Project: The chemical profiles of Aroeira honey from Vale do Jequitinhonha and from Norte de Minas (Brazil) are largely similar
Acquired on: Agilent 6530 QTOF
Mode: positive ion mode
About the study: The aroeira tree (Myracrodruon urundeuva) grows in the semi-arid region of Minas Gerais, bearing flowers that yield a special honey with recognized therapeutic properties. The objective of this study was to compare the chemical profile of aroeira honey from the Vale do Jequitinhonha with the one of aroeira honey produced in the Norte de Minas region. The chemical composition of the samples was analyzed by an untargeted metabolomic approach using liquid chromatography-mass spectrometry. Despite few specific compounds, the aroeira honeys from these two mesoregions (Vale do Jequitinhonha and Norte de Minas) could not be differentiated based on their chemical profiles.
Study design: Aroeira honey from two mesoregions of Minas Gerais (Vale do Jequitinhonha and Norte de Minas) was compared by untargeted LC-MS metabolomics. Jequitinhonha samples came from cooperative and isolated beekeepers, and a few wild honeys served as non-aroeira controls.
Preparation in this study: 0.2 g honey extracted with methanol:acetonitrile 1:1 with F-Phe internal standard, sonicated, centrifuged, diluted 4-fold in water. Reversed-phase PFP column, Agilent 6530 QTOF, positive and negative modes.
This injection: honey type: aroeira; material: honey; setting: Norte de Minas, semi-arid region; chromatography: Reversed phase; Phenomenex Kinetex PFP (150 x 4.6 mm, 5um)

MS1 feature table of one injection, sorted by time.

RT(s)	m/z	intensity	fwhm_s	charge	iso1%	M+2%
120	114.066	1.4e3	19	-	-	-
121	141.958	1.1e3	13	-	-	-
122	279.159	1.6e3	4	-	-	-
122	445.796	1.4e3	44	-	-	-
122	419.316	1.3e3	24	-	-	-
122	127.038	1.3e3	15	-	-	-
123	106.972	1.4e3	26	-	-	-
123	220.925	1.2e3	18	-	-	-
123	198.932	1.1e3	6	-	-	-
123	122.968	2.1e3	6	-	-	-
124	122.097	2.9e3	3	-	-	-
124	109.944	1.9e3	3	-	-	-
124	113.061	1.4e3	6	-	-	-
124	137.964	1.3e3	13	-	-	-
124	218.929	1.1e3	9	-	-	-
124	331.320	9.2e2	9	-	-	-
124	192.937	1.3e3	4	-	-	-
124	301.180	1.2e3	3	-	-	-
124	140.921	9.0e2	5	-	-	-
125	143.969	2.8e3	6	-	-	-
125	103.946	1.6e3	5	-	-	-
125	110.959	1.5e3	4	-	-	-
125	145.013	1.1e3	3	-	-	-
125	155.018	1.0e3	6	-	-	-
125	243.939	1.0e3	11	-	-	-
125	203.931	9.7e2	3	-	-	-
125	173.934	3.0e3	3	-	-	-
125	102.973	1.7e3	3	-	-	-
125	176.928	1.6e3	3	-	-	-
125	128.023	1.5e3	4	-	-	-
125	429.245	1.4e3	6	-	-	-
125	130.951	1.4e3	3	-	-	-
125	192.934	1.3e3	4	-	-	-
125	174.967	1.2e3	3	-	-	-
125	167.960	1.2e3	7	-	-	-
125	170.943	1.1e3	2	-	-	-
125	129.003	1.1e3	4	-	-	-
125	180.881	1.1e3	3	-	-	-
125	118.993	1.1e3	4	-	-	-
126	108.962	3.7e3	3	-	-	-
126	146.960	3.4e3	4	-	-	-
126	234.934	3.2e3	3	1	28	-
126	214.915	3.1e3	3	-	-	-
126	143.056	2.0e3	4	-	-	-
126	224.907	1.6e3	5	-	-	-
126	347.133	1.6e3	5	1	36	-
126	113.009	1.5e3	2	-	-	-
126	213.961	1.3e3	3	-	-	-
126	179.902	1.2e3	3	-	-	-
126	139.970	1.2e3	3	-	-	-
126	194.927	1.1e3	5	-	-	-
126	114.970	1.1e3	4	-	-	-
126	103.974	1.0e3	5	-	-	-
126	163.978	9.5e2	3	-	-	-
126	100.955	2.1e3	7	-	-	-
126	104.941	1.8e3	6	-	-	-
126	180.900	1.5e3	5	-	-	-
126	181.904	1.5e3	6	-	-	-
126	168.893	1.5e3	3	-	-	-
126	249.044	1.4e3	4	-	-	-
126	148.952	1.3e3	6	-	-	-
126	129.019	1.3e3	2	-	-	-
126	156.961	1.2e3	5	-	-	-
126	176.962	1.2e3	4	-	-	-
126	441.297	1.1e3	17	-	-	-
126	154.906	1.0e3	13	-	-	-
126	220.878	9.2e2	4	-	-	-
127	172.873	2.7e3	3	-	-	-
127	174.990	1.0e3	2	-	-	-
127	218.932	1.3e3	7	-	-	-
127	174.873	1.1e3	4	-	-	-
128	138.964	3.0e3	6	-	-	-
128	109.028	1.5e3	9	-	-	-
128	180.973	9.5e2	8	-	-	-
128	118.086	1.8e3	6	-	-	-
128	445.800	1.0e3	7	-	-	-
128	127.041	9.4e2	3	-	-	-
129	234.148	2.2e3	7	-	-	-
129	134.893	1.6e3	6	-	-	-
129	112.955	1.3e3	29	-	-	-
129	273.183	9.9e2	11	-	-	-
129	251.159	9.8e2	6	-	-	-
129	152.904	2.4e3	5	-	-	-
129	279.158	1.5e3	6	-	-	-
130	250.086	1.3e3	17	-	-	-
130	122.055	1.3e3	5	-	-	-
130	102.126	1.1e3	4	-	-	-
130	114.067	1.0e3	7	-	-	-
130	371.315	9.4e2	5	-	-	-
130	137.965	9.0e2	4	-	-	-
131	152.902	2.3e3	7	-	-	-
131	203.053	1.7e3	5	-	-	-
131	441.801	1.2e3	7	1	38	-
131	120.908	1.1e3	6	-	-	-
131	198.931	1.1e3	3	-	-	-
131	122.947	9.6e2	2	-	-	-
131	233.140	1.4e3	14	-	-	-
131	182.904	1.3e3	3	-	-	-
131	110.975	1.1e3	4	-	-	-
132	175.919	1.4e3	4	-	-	-
